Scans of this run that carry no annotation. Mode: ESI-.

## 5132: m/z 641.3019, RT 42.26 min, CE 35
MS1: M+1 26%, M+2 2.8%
s (over 30%): 465.3356; 623.3483
m (5 to 30%): 447.3234

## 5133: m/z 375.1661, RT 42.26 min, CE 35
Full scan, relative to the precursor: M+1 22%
s (over 30%): 163.0731; 179.0842; 201.1570; 221.0266; 331.2869; 357.2189
m (5 to 30%): 214.9471; 253.1294; 273.1813; 287.1260; 292.3399; 300.9584; 313.1881; 314.8091; 328.9206; 347.3081

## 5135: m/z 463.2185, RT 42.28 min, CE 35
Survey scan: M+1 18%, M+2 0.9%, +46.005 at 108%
s (over 30%): 148.8298; 191.0026; 331.2290
m (5 to 30%): 149.9379; 161.0351; 179.0343; 192.1104; 233.2000; 250.9272; 293.1863; 294.2177; 302.2139; 332.2915
w (up to 5%): 142.9787; 153.1324; 251.9568; 283.1803; 393.1626

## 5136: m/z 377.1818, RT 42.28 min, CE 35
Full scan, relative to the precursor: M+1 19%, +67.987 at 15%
s (over 30%): 215.1528; 359.2542
m (5 to 30%): 155.0994; 158.8463; 197.0053; 271.2298; 287.2263; 297.3206; 299.1108; 305.1158; 331.1936; 332.9905; 347.3020
w (up to 5%): 289.1372; 311.2534; 341.1010

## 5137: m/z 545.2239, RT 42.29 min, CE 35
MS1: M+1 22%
s (over 30%): 193.0059; 337.1244
m (5 to 30%): 235.0359; 355.1083; 418.0884; 501.3083; 527.2687
w (up to 5%): 174.9976; 338.2795; 356.1656

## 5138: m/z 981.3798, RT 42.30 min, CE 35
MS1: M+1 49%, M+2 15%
s (over 30%): 469.5107; 783.3159; 805.0350; 817.2218; 875.2212
m (5 to 30%): 319.2434; 563.2195; 652.9410; 701.6993; 801.3594; 809.5983; 919.4299; 937.2448; 963.2264

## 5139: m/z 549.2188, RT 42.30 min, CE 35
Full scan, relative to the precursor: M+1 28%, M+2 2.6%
s (over 30%): 377.1260; 489.3455; 507.2581; 531.3168
m (5 to 30%): 175.0526; 347.2394; 387.1648; 427.3035; 445.2790; 471.2148; 487.1904; 488.6990; 505.2149
w (up to 5%): 225.1778; 417.3211; 530.3340

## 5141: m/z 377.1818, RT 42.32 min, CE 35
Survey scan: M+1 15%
s (over 30%): 215.1425; 359.2487
m (5 to 30%): 197.1971; 227.2688; 238.7763; 257.9679; 271.2130; 289.2766; 311.1928; 315.1790; 329.2896; 333.2157; 347.0813
w (up to 5%): 299.3522; 331.2864

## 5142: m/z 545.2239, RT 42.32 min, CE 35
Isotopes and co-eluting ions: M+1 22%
s (over 30%): 193.0916; 337.1356
m (5 to 30%): 235.1452; 355.1320; 417.2147
w (up to 5%): 501.2584; 527.2515

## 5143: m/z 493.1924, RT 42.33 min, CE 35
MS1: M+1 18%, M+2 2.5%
s (over 30%): 199.1384
m (5 to 30%): 155.1547; 293.0799; 331.0810; 361.3594; 449.2034; 475.3159

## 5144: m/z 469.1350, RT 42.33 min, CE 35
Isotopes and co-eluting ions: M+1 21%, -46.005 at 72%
s (over 30%): 423.1787
m (5 to 30%): 307.0786; 425.3344

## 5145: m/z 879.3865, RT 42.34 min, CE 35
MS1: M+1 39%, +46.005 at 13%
s (over 30%): 835.3373; 860.0793; 860.9991
m (5 to 30%): 300.0329; 447.4006; 461.0851; 463.5590; 479.2089; 552.1645; 684.9521; 701.1527; 702.2842; 703.3320; 717.4771; 773.7796; 791.2735; 797.0775; 815.6292; 819.3740; 831.0250; 842.3759; 861.6597

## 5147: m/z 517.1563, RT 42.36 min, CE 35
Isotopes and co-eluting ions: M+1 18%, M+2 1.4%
s (over 30%): 399.2021; 473.1465; 499.2108
m (5 to 30%): 417.1691

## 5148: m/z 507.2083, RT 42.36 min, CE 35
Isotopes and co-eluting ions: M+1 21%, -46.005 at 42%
s (over 30%): 461.2401
m (5 to 30%): 489.2957

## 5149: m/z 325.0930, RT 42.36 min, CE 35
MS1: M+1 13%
s (over 30%): 118.9631; 160.9333; 163.0459
m (5 to 30%): 101.0627; 112.9598; 159.0623

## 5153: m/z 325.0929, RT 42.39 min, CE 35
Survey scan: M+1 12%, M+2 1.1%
s (over 30%): 119.0051; 160.9593; 162.9814
m (5 to 30%): 100.8921; 113.0163; 159.0225

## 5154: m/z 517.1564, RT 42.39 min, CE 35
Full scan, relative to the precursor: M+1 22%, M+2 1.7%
s (over 30%): 399.1145; 473.1795; 499.2018
m (5 to 30%): 417.1530

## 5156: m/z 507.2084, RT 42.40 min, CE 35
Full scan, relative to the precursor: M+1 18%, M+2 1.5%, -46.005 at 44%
s (over 30%): 461.2769
m (5 to 30%): 489.2611

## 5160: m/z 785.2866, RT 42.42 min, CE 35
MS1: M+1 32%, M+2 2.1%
s (over 30%): 609.2497; 767.3128
m (5 to 30%): 299.1625; 315.0981; 447.4434; 471.5400; 557.4282; 563.3483; 575.2578; 587.5527; 591.2816; 605.2094; 611.5945; 622.8096; 623.4167; 653.1370; 663.2167; 695.3089; 737.3088; 740.6996; 741.5447; 749.2812

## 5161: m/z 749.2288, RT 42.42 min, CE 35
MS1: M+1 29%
s (over 30%): 563.1875; 569.2017; 587.2305
m (5 to 30%): 373.2145; 381.3268; 399.1371; 417.1260; 539.2698; 555.2984; 573.2405; 605.1341; 655.3542; 661.4363; 689.1874; 701.3553; 705.3691; 730.6702; 731.4582
w (up to 5%): 515.2120; 676.3970; 687.2696; 703.4594

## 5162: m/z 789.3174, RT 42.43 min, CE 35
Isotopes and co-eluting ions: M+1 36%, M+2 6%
s (over 30%): 581.3103; 609.2210; 613.2618; 627.3296; 771.4825
m (5 to 30%): 389.1484; 401.0929; 433.2928; 438.7937; 495.4456; 519.4944; 525.4511; 555.6675; 567.5066; 579.2617; 608.4163; 669.3524; 703.2081; 711.2629; 729.3129; 745.3721; 770.3065

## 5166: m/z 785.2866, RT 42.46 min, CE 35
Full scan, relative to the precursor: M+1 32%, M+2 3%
s (over 30%): 609.3694; 623.4370; 767.0720
m (5 to 30%): 265.1008; 283.8115; 309.1535; 350.8126; 585.2042; 595.5165; 619.1993; 635.6105; 641.4739; 651.1022; 663.3583; 665.4711; 705.7660; 712.9493; 723.3320; 737.3461; 741.1741; 749.4164; 753.5290

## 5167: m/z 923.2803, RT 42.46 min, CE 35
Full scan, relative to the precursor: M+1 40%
s (over 30%): 445.4100; 615.5441; 629.4409; 747.3793; 879.5017; 905.2448
m (5 to 30%): 292.9755; 417.3678; 567.3931; 579.4547; 597.1780; 621.4515; 647.4409; 679.0683; 725.6691; 746.3797; 773.2641; 775.1689; 803.2747; 805.2029; 863.4860; 875.3500

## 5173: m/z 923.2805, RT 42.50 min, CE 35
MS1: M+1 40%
s (over 30%): 627.3323; 747.3562; 842.9014
m (5 to 30%): 399.0805; 437.1055; 905.3764

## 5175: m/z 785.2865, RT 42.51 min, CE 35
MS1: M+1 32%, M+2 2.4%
s (over 30%): 607.3013; 768.9209; 769.6544
m (5 to 30%): 265.1408; 375.0605; 412.9332; 449.3807; 475.6577; 579.4751; 593.2410; 597.3940; 611.2227; 612.0482; 625.6769; 633.3712; 699.2598; 707.3059; 725.3720
w (up to 5%): 489.2258; 743.2527

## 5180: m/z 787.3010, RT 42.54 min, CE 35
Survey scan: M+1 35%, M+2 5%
s (over 30%): 607.3114; 625.3598; 743.0882; 769.1826
m (5 to 30%): 285.9568; 415.1042; 447.4261; 449.3074; 477.4475; 501.3428; 561.2503; 564.1825; 587.2549; 623.1808; 629.4545; 649.4484; 655.4318; 678.9710; 699.3101; 725.4537; 767.5123; 769.7994

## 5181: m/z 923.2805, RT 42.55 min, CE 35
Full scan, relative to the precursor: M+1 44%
s (over 30%): 762.0247; 880.3978; 888.3328; 906.3189
m (5 to 30%): 398.8428; 417.4677; 522.3626; 587.2975; 598.3431; 605.6402; 629.2599; 718.1982; 748.6702; 760.8574; 798.8575; 808.1412; 834.4272; 863.2902; 892.4561
w (up to 5%): 804.5427

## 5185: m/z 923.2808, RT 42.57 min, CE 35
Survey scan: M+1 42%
s (over 30%): 600.5601; 601.4161; 630.3079; 762.3250; 847.8146; 880.3011; 906.5273
m (5 to 30%): 330.3291; 394.2023; 449.1172; 486.9655; 556.5580; 582.4384; 598.1389; 599.3144; 629.3766; 654.2009; 682.2690; 717.4910; 738.1922; 748.3122; 888.3093

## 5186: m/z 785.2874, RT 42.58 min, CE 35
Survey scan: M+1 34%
s (over 30%): 431.3234; 474.1090; 610.1151; 624.4536; 725.8002; 765.6973; 768.7396
m (5 to 30%): 609.4114

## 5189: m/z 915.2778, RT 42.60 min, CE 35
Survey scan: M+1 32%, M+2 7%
s (over 30%): 540.1240; 589.1187; 693.5035; 739.4327; 825.6036; 827.5089; 853.1055
m (5 to 30%): 637.1933; 735.1767; 829.0948; 837.5123; 871.0709; 897.6473

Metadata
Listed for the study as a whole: Petroselinum crispum, blank sample
Mass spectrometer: LTQ-FT (Thermo Fisher Scientific)
This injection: treatment: greenhouse grown, 15N labeled; tissue: shoot; cultivar: Paramount; organism: Petroselinum crispum
Project: LC-MS analysis of parsley
